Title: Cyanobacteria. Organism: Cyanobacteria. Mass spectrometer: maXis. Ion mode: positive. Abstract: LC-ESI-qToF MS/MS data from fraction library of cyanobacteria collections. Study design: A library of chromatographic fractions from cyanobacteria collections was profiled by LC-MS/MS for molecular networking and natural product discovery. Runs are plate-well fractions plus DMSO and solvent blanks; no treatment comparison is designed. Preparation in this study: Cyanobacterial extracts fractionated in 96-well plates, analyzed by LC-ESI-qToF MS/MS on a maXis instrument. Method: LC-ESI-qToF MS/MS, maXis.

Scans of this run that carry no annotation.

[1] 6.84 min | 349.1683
(199.168,3)
(200.175,4)
(221.152,4)
(309.204,100)
(310.209,19)
(347.262,3)

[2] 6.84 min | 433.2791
(145.015,46)
(147.086,41)
(187.972,65)
(226.949,59)
(303.159,56)
(310.203,62)
(313.320,44)
(323.204,56)
(358.149,100)
(371.177,54)
(379.918,46)
(386.150,71)
(417.272,44)
(431.318,53)

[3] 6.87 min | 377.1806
(111.122,4)
(177.097,4)
(199.171,4)
(201.075,5)
(207.099,3)
(219.082,9)
(239.091,4)
(291.177,3)
(306.228,4)
(309.204,100)
(310.211,18)
(311.212,7)
(331.280,3)
(375.254,25)

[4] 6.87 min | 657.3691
(111.118,12)
(127.007,32)
(215.061,50)
(233.070,21)
(251.083,23)
(301.134,12)
(309.208,19)
(325.166,17)
(343.181,15)
(371.177,88)
(372.177,28)
(373.178,15)
(389.187,100)
(390.187,15)

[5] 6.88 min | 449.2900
(111.116,8)
(215.059,4)
(233.070,4)
(262.170,13)
(271.175,10)
(306.198,100)
(306.699,43)
(307.199,8)
(315.202,32)
(315.705,12)
(325.170,5)
(343.179,7)
(413.223,12)
(431.233,12)

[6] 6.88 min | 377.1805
(62.939,4)
(108.934,3)
(111.114,4)
(131.090,3)
(201.071,9)
(237.099,9)
(245.116,4)
(247.074,6)
(249.111,3)
(309.204,100)
(310.207,18)
(311.212,3)
(315.088,4)
(375.249,11)

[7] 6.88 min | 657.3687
(145.013,12)
(215.058,20)
(216.064,14)
(233.068,17)
(251.076,22)
(301.130,16)
(309.202,26)
(325.170,15)
(343.181,14)
(371.173,100)
(372.181,18)
(389.185,100)
(390.186,41)
(655.394,12)

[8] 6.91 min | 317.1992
(111.117,22)
(125.094,13)
(131.085,15)
(205.116,16)
(205.155,13)
(219.140,12)
(227.167,12)
(230.892,13)
(245.156,12)
(263.078,13)
(273.183,13)
(281.208,15)
(315.148,25)
(315.224,100)

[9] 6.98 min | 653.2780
(173.139,45)
(345.176,47)
(369.246,61)
(389.267,49)
(493.221,48)
(517.208,53)
(524.233,47)
(575.256,68)
(578.288,49)
(593.281,100)
(595.279,45)
(625.304,49)
(635.291,58)
(638.263,73)

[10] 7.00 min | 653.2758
(115.071,62)
(135.122,64)
(259.209,100)
(304.898,63)
(325.947,61)
(351.251,63)
(491.205,69)
(523.235,66)
(575.265,65)
(593.274,90)
(594.276,93)
(621.273,69)
(623.330,83)
(651.389,66)

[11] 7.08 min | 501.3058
(145.068,21)
(181.162,25)
(187.074,17)
(195.100,29)
(203.107,25)
(227.128,16)
(243.137,29)
(257.154,18)
(275.166,19)
(285.150,40)
(303.159,100)
(304.164,15)
(309.205,21)
(483.314,21)

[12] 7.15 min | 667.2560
(216.095,12)
(343.223,11)
(345.204,10)
(345.241,100)
(346.245,25)
(503.204,13)
(533.232,9)
(544.209,10)
(579.249,10)
(589.246,33)
(590.244,13)
(591.254,13)
(617.242,9)
(665.418,14)

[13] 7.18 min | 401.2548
(121.103,17)
(147.081,16)
(159.119,24)
(173.132,21)
(209.129,23)
(269.225,22)
(283.245,17)
(293.227,18)
(311.237,100)
(312.242,24)
(329.253,18)
(398.258,22)
(398.760,22)
(399.213,21)

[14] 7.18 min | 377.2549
(121.101,15)
(129.071,21)
(133.103,19)
(143.085,15)
(175.146,17)
(185.133,17)
(203.179,31)
(231.177,17)
(259.243,16)
(269.228,48)
(287.238,100)
(305.246,32)
(361.273,26)
(375.253,33)

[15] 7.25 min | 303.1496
(111.118,76)
(133.102,54)
(135.117,99)
(145.098,64)
(149.135,51)
(189.169,77)
(199.175,62)
(229.083,48)
(241.191,52)
(257.187,49)
(258.190,53)
(259.126,48)
(301.130,93)
(303.152,100)

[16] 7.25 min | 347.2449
(95.050,19)
(105.066,23)
(117.072,28)
(125.099,19)
(130.074,17)
(224.147,16)
(242.161,16)
(245.081,16)
(264.183,16)
(299.211,16)
(309.213,20)
(345.150,16)
(345.239,100)
(345.272,24)

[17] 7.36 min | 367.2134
(96.087,68)
(133.105,77)
(170.130,65)
(197.123,72)
(214.163,72)
(229.048,68)
(235.122,100)
(288.121,65)
(301.146,66)
(309.103,62)
(312.250,62)
(328.712,82)
(335.250,72)
(348.236,76)

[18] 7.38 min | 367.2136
(148.119,54)
(165.065,51)
(167.037,45)
(211.151,56)
(231.134,46)
(235.134,57)
(242.090,60)
(279.123,46)
(307.126,47)
(309.212,49)
(310.207,100)
(336.183,58)
(344.233,46)
(365.261,55)

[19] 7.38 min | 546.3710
(133.103,14)
(150.124,13)
(151.015,12)
(171.089,14)
(181.164,14)
(244.205,21)
(278.146,13)
(306.851,12)
(433.303,100)
(434.307,60)
(435.301,17)
(485.370,14)
(528.399,14)
(543.382,37)

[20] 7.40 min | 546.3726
(175.148,6)
(281.118,5)
(336.045,5)
(374.189,6)
(376.274,4)
(433.304,100)
(434.306,29)
(435.310,11)
(500.385,5)
(509.223,5)
(526.408,5)
(527.002,5)
(543.285,5)
(543.375,7)

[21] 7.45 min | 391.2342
(131.004,11)
(149.022,19)
(178.873,12)
(185.134,13)
(192.134,11)
(232.164,11)
(250.176,23)
(262.175,100)
(263.187,14)
(277.204,11)
(330.692,11)
(337.268,11)
(374.304,13)
(375.306,16)

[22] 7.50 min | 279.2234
(95.085,68)
(96.097,38)
(109.102,91)
(123.117,87)
(137.131,49)
(149.131,43)
(177.174,41)
(187.155,41)
(209.152,100)
(223.169,89)
(243.212,84)
(261.222,76)
(262.223,59)
(263.242,43)

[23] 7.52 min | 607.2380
(175.110,30)
(189.013,30)
(245.063,35)
(308.149,33)
(446.205,47)
(468.128,31)
(468.288,31)
(475.205,35)
(519.242,100)
(520.237,43)
(547.225,46)
(580.268,41)
(605.322,45)
(605.411,43)

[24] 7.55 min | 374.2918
(105.068,22)
(149.094,19)
(199.177,26)
(237.130,22)
(268.275,19)
(305.131,31)
(308.971,23)
(309.203,22)
(357.225,20)
(362.682,20)
(364.222,22)
(371.258,57)
(372.219,22)
(372.262,100)

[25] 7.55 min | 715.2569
(176.084,45)
(189.076,39)
(249.915,40)
(275.134,39)
(294.111,38)
(374.294,52)
(548.268,40)
(608.298,85)
(609.288,78)
(655.253,84)
(656.287,38)
(711.446,48)
(712.426,40)
(713.455,100)

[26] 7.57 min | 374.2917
(160.078,16)
(171.123,15)
(189.163,16)
(259.052,15)
(259.167,15)
(294.142,17)
(295.162,16)
(308.152,15)
(334.216,17)
(335.185,21)
(354.368,18)
(371.255,100)
(372.212,16)
(372.256,60)

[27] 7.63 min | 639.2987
(105.070,13)
(297.259,10)
(400.234,17)
(479.242,11)
(510.263,14)
(523.228,16)
(533.242,12)
(577.283,13)
(579.295,100)
(580.297,41)
(581.298,10)
(611.278,20)
(636.450,16)
(637.416,16)

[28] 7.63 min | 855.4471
(135.094,26)
(143.068,21)
(163.076,21)
(163.152,22)
(187.102,24)
(270.109,22)
(345.175,23)
(376.264,21)
(439.225,100)
(466.570,23)
(507.338,20)
(662.304,23)
(783.758,25)
(816.748,20)

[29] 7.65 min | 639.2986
(169.101,15)
(319.224,13)
(448.214,16)
(477.224,14)
(478.215,13)
(478.245,17)
(479.236,12)
(537.285,12)
(579.292,100)
(580.297,29)
(581.304,14)
(611.281,26)
(612.286,16)
(637.297,59)

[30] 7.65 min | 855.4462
(145.065,56)
(176.089,52)
(207.118,52)
(215.154,60)
(220.929,57)
(289.071,53)
(347.257,66)
(350.893,100)
(373.263,56)
(378.948,52)
(439.229,82)
(509.312,84)
(535.294,69)
(681.381,63)

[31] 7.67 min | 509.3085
(158.103,68)
(164.074,60)
(200.099,68)
(271.121,61)
(284.861,60)
(310.164,76)
(313.203,87)
(337.100,68)
(342.776,60)
(424.733,71)
(448.243,65)
(465.331,87)
(501.269,73)
(507.338,100)

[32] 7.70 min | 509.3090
(135.080,40)
(189.062,40)
(217.177,41)
(233.124,40)
(257.092,42)
(295.191,59)
(330.186,41)
(338.255,56)
(342.268,100)
(342.776,44)
(343.275,94)
(350.256,42)
(507.329,59)
(507.369,59)

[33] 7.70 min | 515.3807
(112.029,9)
(121.032,8)
(223.048,17)
(231.142,11)
(295.195,21)
(313.208,8)
(331.210,8)
(339.197,7)
(350.258,100)
(350.760,44)
(351.261,13)
(351.770,8)
(387.244,9)
(512.845,7)

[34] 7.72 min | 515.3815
(112.026,6)
(223.048,11)
(231.140,8)
(295.199,10)
(313.203,7)
(350.259,100)
(350.759,46)
(351.262,10)
(352.756,7)
(370.778,6)
(387.244,6)
(406.248,9)
(429.278,6)
(513.294,6)

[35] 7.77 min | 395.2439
(106.075,24)
(123.117,23)
(150.028,36)
(202.074,23)
(219.060,22)
(289.247,31)
(307.115,24)
(324.697,26)
(375.216,22)
(376.214,27)
(381.312,52)
(393.211,100)
(393.264,48)
(393.300,25)

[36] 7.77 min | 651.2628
(113.026,17)
(159.120,18)
(371.251,23)
(490.197,17)
(491.196,38)
(505.211,29)
(519.250,17)
(545.224,22)
(547.268,19)
(548.265,24)
(591.263,100)
(592.265,57)
(605.246,31)
(607.293,21)

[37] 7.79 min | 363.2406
(135.078,7)
(234.160,100)
(235.131,5)
(235.164,11)
(251.160,4)
(266.149,5)
(275.164,30)
(345.241,5)
(346.249,5)
(361.237,5)

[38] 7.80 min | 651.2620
(234.170,19)
(363.256,24)
(447.208,20)
(489.188,23)
(491.208,24)
(517.232,23)
(522.235,22)
(563.218,23)
(577.234,18)
(591.262,100)
(592.263,41)
(593.268,25)
(605.239,43)
(606.240,24)

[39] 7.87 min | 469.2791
(96.077,26)
(140.064,34)
(157.106,27)
(161.097,37)
(191.974,26)
(223.138,25)
(344.226,34)
(350.256,31)
(391.338,25)
(466.533,48)
(467.234,32)
(467.299,32)
(467.379,28)
(467.543,100)

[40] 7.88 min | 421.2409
(127.110,6)
(129.072,6)
(137.016,5)
(151.078,7)
(233.129,6)
(233.886,5)
(295.183,6)
(299.150,7)
(353.266,100)
(354.267,19)
(355.274,5)
(419.138,10)
(419.246,6)
(419.272,9)

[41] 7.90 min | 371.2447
(112.028,9)
(131.000,17)
(223.049,7)
(295.192,22)
(297.191,9)
(313.205,17)
(313.263,9)
(331.215,7)
(350.256,100)
(350.760,35)
(351.261,26)
(359.267,9)
(369.239,22)
(369.279,9)

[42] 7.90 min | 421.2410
(149.067,7)
(231.071,6)
(237.121,6)
(284.189,6)
(289.213,7)
(314.176,7)
(353.265,100)
(354.267,32)
(355.277,8)
(375.253,8)
(377.211,7)
(401.786,12)
(418.306,7)
(419.137,14)

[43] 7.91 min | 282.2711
(97.098,17)
(123.116,20)
(135.115,72)
(139.113,19)
(142.124,18)
(149.132,20)
(170.153,19)
(191.178,23)
(212.204,14)
(247.243,63)
(248.244,21)
(265.250,100)
(265.287,14)
(266.256,34)

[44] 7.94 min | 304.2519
(109.063,100)
(123.117,94)
(130.158,82)
(130.998,82)
(195.133,73)
(199.121,85)
(208.970,84)
(209.159,82)
(219.037,81)
(253.148,78)
(253.217,88)
(261.123,75)
(261.242,97)
(302.215,78)

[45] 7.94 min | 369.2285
(105.015,46)
(197.096,44)
(235.057,38)
(293.191,38)
(310.214,43)
(314.699,46)
(321.243,41)
(325.204,38)
(326.260,44)
(338.238,52)
(348.660,40)
(350.257,46)
(351.274,38)
(367.243,100)

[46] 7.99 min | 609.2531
(464.217,38)
(476.221,45)
(477.222,60)
(485.238,37)
(494.270,42)
(503.242,41)
(516.244,48)
(521.250,65)
(531.237,100)
(549.250,52)
(550.255,93)
(551.259,48)
(559.231,62)
(591.264,38)

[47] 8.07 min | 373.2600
(135.085,95)
(172.997,83)
(183.114,82)
(219.126,85)
(226.130,83)
(228.113,75)
(238.128,80)
(239.145,80)
(255.172,77)
(272.207,92)
(284.069,75)
(337.199,78)
(355.066,75)
(355.263,100)

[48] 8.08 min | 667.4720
(122.099,5)
(123.042,7)
(181.154,5)
(233.099,6)
(295.297,5)
(297.188,5)
(309.135,5)
(345.241,100)
(346.243,22)
(507.554,6)
(535.254,5)
(637.266,5)
(665.293,6)
(665.410,9)

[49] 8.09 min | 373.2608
(119.086,47)
(147.069,47)
(219.146,45)
(222.945,55)
(265.255,87)
(303.118,55)
(339.288,100)
(351.221,52)
(354.185,46)
(357.279,49)
(370.315,48)
(371.166,75)
(371.253,62)
(371.317,63)

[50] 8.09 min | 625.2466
(345.240,100)
(466.230,68)
(467.236,42)
(493.220,60)
(493.269,50)
(503.238,43)
(523.228,46)
(537.253,47)
(538.256,87)
(565.251,39)
(566.242,35)
(579.256,34)
(607.253,50)
(623.370,45)

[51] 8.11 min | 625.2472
(345.242,63)
(452.214,67)
(465.230,83)
(492.225,81)
(493.254,94)
(521.251,96)
(523.236,99)
(524.247,58)
(537.252,75)
(538.262,100)
(539.257,60)
(565.240,57)
(566.249,60)
(623.254,57)

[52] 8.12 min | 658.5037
(200.132,29)
(236.148,51)
(296.118,31)
(301.142,28)
(305.203,30)
(319.226,29)
(345.240,28)
(373.266,40)
(420.293,86)
(437.313,31)
(456.366,44)
(474.378,100)
(475.385,72)
(655.452,39)

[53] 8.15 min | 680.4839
(143.083,24)
(171.116,19)
(215.151,17)
(325.212,45)
(345.246,19)
(522.265,24)
(563.270,21)
(593.430,25)
(594.269,20)
(595.297,39)
(623.311,100)
(624.316,37)
(661.423,32)
(677.416,20)

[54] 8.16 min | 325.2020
(109.064,10)
(151.111,21)
(181.132,10)
(199.131,21)
(208.145,9)
(241.199,12)
(249.222,21)
(250.217,10)
(277.218,100)
(278.221,28)
(285.278,9)
(300.304,10)
(323.191,10)
(323.251,20)

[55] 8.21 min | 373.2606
(171.047,55)
(209.154,61)
(211.107,56)
(229.138,53)
(258.069,53)
(283.270,52)
(293.203,53)
(316.267,54)
(333.746,53)
(335.294,57)
(353.299,100)
(355.222,53)
(371.164,70)
(371.315,79)

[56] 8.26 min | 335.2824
(107.085,48)
(163.148,40)
(165.170,44)
(175.111,45)
(191.170,37)
(218.060,42)
(269.224,37)
(277.292,100)
(293.678,45)
(295.299,60)
(305.246,37)
(306.178,47)
(319.302,40)
(333.274,67)

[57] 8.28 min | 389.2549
(251.047,27)
(261.145,23)
(262.190,57)
(263.161,17)
(301.215,19)
(302.184,29)
(302.222,49)
(303.193,100)
(305.202,18)
(331.223,24)
(343.225,52)
(344.229,50)
(371.256,63)
(372.262,24)

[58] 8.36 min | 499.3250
(220.941,39)
(225.128,39)
(226.954,100)
(271.133,51)
(412.296,61)
(441.298,51)
(442.302,59)
(467.307,70)
(468.311,71)
(481.326,50)
(482.335,80)
(489.755,39)
(497.271,77)
(497.306,57)

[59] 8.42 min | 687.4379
(235.133,5)
(345.242,9)
(355.229,100)
(356.158,5)
(356.229,13)
(407.224,5)
(624.330,9)
(628.329,5)
(683.348,6)
(683.410,6)
(684.347,14)
(685.359,6)
(685.400,9)
(685.436,9)

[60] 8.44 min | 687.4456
(194.084,13)
(281.739,12)
(291.238,12)
(313.271,14)
(346.257,13)
(347.255,37)
(349.277,12)
(355.228,100)
(356.235,21)
(357.226,37)
(598.321,13)
(624.327,13)
(683.432,13)
(685.429,14)

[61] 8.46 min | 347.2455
(213.165,22)
(239.237,23)
(247.205,21)
(262.752,18)
(271.164,19)
(277.214,17)
(285.218,29)
(288.314,20)
(303.231,25)
(315.692,18)
(331.156,17)
(345.145,21)
(345.243,100)
(345.299,17)

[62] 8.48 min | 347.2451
(109.100,42)
(145.106,58)
(165.169,40)
(171.079,32)
(191.139,47)
(237.185,38)
(247.205,100)
(275.236,38)
(303.229,71)
(305.122,38)
(310.277,32)
(345.111,40)
(345.167,45)
(345.238,92)

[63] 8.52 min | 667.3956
(193.082,46)
(517.221,51)
(519.234,47)
(548.228,40)
(563.264,63)
(580.271,68)
(589.245,65)
(590.248,45)
(609.294,49)
(621.262,100)
(649.267,99)
(665.334,70)
(665.398,39)
(665.445,52)

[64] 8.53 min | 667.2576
(466.195,31)
(480.210,31)
(505.180,55)
(516.212,35)
(517.225,84)
(518.222,37)
(563.263,85)
(564.263,47)
(589.241,67)
(621.273,52)
(649.264,100)
(650.270,65)
(665.333,51)
(665.432,45)

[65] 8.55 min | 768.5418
(144.101,20)
(236.150,27)
(260.126,23)
(265.177,28)
(456.369,47)
(463.802,22)
(474.379,100)
(475.378,40)
(512.322,38)
(750.551,98)
(751.551,81)
(752.555,43)
(765.425,20)
(765.551,22)

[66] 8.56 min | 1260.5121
(593.275,100)
(594.279,42)
(595.284,11)

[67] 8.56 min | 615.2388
(117.069,10)
(125.097,9)
(354.294,9)
(510.197,17)
(511.211,15)
(524.215,11)
(525.211,11)
(539.241,100)
(540.246,42)
(583.230,10)
(612.393,12)
(613.351,11)
(613.409,14)
(613.511,9)

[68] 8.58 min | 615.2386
(224.135,5)
(334.958,5)
(363.197,6)
(510.202,5)
(539.241,100)
(540.244,43)
(541.242,13)
(583.232,13)
(584.233,7)
(593.274,6)
(612.386,6)
(613.337,22)
(613.395,8)
(613.445,11)

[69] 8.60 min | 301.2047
(146.105,72)
(161.178,93)
(220.938,69)
(231.092,84)
(234.993,71)
(237.148,69)
(251.162,78)
(258.249,66)
(260.178,68)
(268.176,100)
(280.174,69)
(299.114,72)
(299.152,69)
(299.185,74)

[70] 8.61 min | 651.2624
(453.305,25)
(499.204,35)
(517.225,55)
(518.228,40)
(545.255,28)
(563.259,47)
(573.245,100)
(574.252,49)
(593.310,31)
(601.247,41)
(602.246,29)
(633.270,32)
(634.291,29)
(649.405,32)

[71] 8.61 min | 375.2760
(129.072,37)
(144.049,42)
(156.136,66)
(157.108,47)
(159.118,42)
(213.130,38)
(225.188,51)
(231.116,35)
(295.194,42)
(298.211,33)
(329.244,35)
(346.685,40)
(373.106,45)
(373.269,100)

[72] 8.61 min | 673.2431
(247.151,54)
(275.127,63)
(293.146,52)
(326.263,50)
(327.151,54)
(338.662,55)
(348.091,49)
(401.935,50)
(418.871,55)
(614.258,58)
(641.234,80)
(670.478,50)
(671.404,100)
(671.453,50)

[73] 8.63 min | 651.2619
(474.249,10)
(487.216,15)
(489.228,11)
(517.227,12)
(519.242,11)
(545.255,13)
(563.261,16)
(573.247,100)
(574.251,30)
(601.243,36)
(602.254,14)
(605.247,13)
(633.267,58)
(634.266,30)

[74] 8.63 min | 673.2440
(135.080,33)
(161.067,41)
(205.084,35)
(387.269,35)
(423.311,33)
(458.157,33)
(569.250,37)
(613.241,76)
(615.259,33)
(642.239,71)
(643.252,46)
(655.255,65)
(670.447,100)
(670.952,34)

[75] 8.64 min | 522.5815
(133.068,66)
(155.142,57)
(220.929,62)
(222.108,60)
(231.140,79)
(233.044,61)
(270.312,78)
(353.298,53)
(372.180,55)
(385.219,57)
(453.352,55)
(498.608,53)
(519.843,100)
(520.822,60)

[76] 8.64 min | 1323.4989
(263.016,6)
(368.220,5)
(379.134,5)
(394.212,5)
(395.220,5)
(429.149,5)
(635.227,6)
(672.494,5)
(673.262,100)
(673.393,5)
(674.263,65)
(674.426,5)
(675.269,15)
(1317.972,5)

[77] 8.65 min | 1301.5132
(573.252,16)
(574.248,4)
(591.383,4)
(633.271,46)
(634.273,35)
(635.273,14)
(647.451,5)
(650.414,4)
(651.280,100)
(651.432,5)
(652.283,37)
(653.283,7)
(673.264,6)
(675.268,5)

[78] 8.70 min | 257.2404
(103.075,83)
(103.105,44)
(109.103,43)
(125.095,50)
(137.130,55)
(145.123,100)
(149.135,41)
(153.126,64)
(163.151,41)
(173.152,80)
(187.166,100)
(188.168,43)
(205.178,83)
(237.218,57)

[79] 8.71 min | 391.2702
(175.108,15)
(251.163,21)
(262.189,61)
(263.162,34)
(263.192,15)
(283.256,11)
(292.190,12)
(294.180,14)
(303.194,100)
(304.195,37)
(373.271,29)
(374.279,15)
(375.305,41)
(376.311,13)

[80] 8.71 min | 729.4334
(175.070,37)
(193.084,37)
(217.084,100)
(259.132,40)
(267.120,38)
(298.201,31)
(321.228,32)
(379.313,33)
(399.223,31)
(413.259,39)
(451.357,38)
(497.325,40)
(498.334,35)
(727.455,80)

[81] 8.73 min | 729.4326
(203.100,26)
(209.080,25)
(217.081,33)
(291.117,27)
(354.185,24)
(373.194,29)
(405.210,25)
(497.328,84)
(643.481,29)
(717.404,27)
(726.418,31)
(726.457,33)
(727.378,25)
(727.452,100)

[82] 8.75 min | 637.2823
(281.154,37)
(295.196,38)
(301.211,40)
(459.214,57)
(477.233,41)
(519.228,37)
(547.275,52)
(552.423,48)
(577.278,39)
(578.276,35)
(619.293,100)
(621.298,37)
(634.444,43)
(635.421,74)

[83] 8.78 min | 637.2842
(89.012,60)
(307.111,63)
(447.216,52)
(461.229,70)
(487.248,63)
(503.772,54)
(547.261,100)
(577.290,71)
(578.277,59)
(619.287,53)
(619.355,55)
(633.440,70)
(634.447,67)
(635.411,79)

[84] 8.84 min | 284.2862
(102.088,96)
(117.078,91)
(139.111,80)
(181.151,100)
(226.217,67)
(227.182,72)
(241.242,89)
(242.248,76)
(247.060,94)
(247.248,76)

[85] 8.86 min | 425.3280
(133.069,19)
(160.124,18)
(171.081,18)
(173.094,100)
(174.097,28)
(176.118,18)
(189.093,18)
(191.105,89)
(192.105,28)
(215.149,19)
(323.227,23)
(324.246,18)
(382.692,18)
(407.329,85)

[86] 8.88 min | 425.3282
(109.103,18)
(143.109,12)
(155.086,11)
(161.135,13)
(173.095,100)
(174.097,41)
(175.111,24)
(191.106,86)
(215.143,28)
(241.156,15)
(279.103,16)
(389.341,15)
(407.334,55)
(408.327,24)

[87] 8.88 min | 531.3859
(142.966,81)
(171.081,84)
(209.082,86)
(222.096,98)
(249.151,88)
(271.085,81)
(321.182,88)
(333.114,95)
(343.226,79)
(364.172,95)
(393.284,100)
(485.352,97)
(528.758,88)
(529.396,93)

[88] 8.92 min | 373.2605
(108.084,68)
(117.055,68)
(154.961,56)
(163.076,58)
(165.116,78)
(215.111,60)
(225.168,90)
(237.048,66)
(258.076,58)
(261.254,60)
(288.220,62)
(299.143,59)
(371.160,100)
(371.225,81)

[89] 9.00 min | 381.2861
(106.964,47)
(145.106,40)
(226.952,48)
(234.142,44)
(281.138,38)
(283.180,43)
(285.166,40)
(305.237,43)
(315.709,58)
(321.273,41)
(365.356,46)
(378.327,42)
(379.183,100)
(379.257,39)

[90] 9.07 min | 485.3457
(166.086,61)
(175.187,60)
(189.129,67)
(281.108,61)
(290.098,72)
(303.198,71)
(304.217,61)
(371.248,68)
(446.989,64)
(447.309,60)
(455.809,64)
(482.822,60)
(483.235,63)
(483.307,100)

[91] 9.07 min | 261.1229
(102.008,32)
(111.116,31)
(149.135,39)
(168.096,33)
(199.151,49)
(208.137,45)
(217.146,100)
(218.151,59)
(221.130,32)
(227.101,37)
(245.031,37)
(246.151,39)
(259.076,33)
(259.133,58)
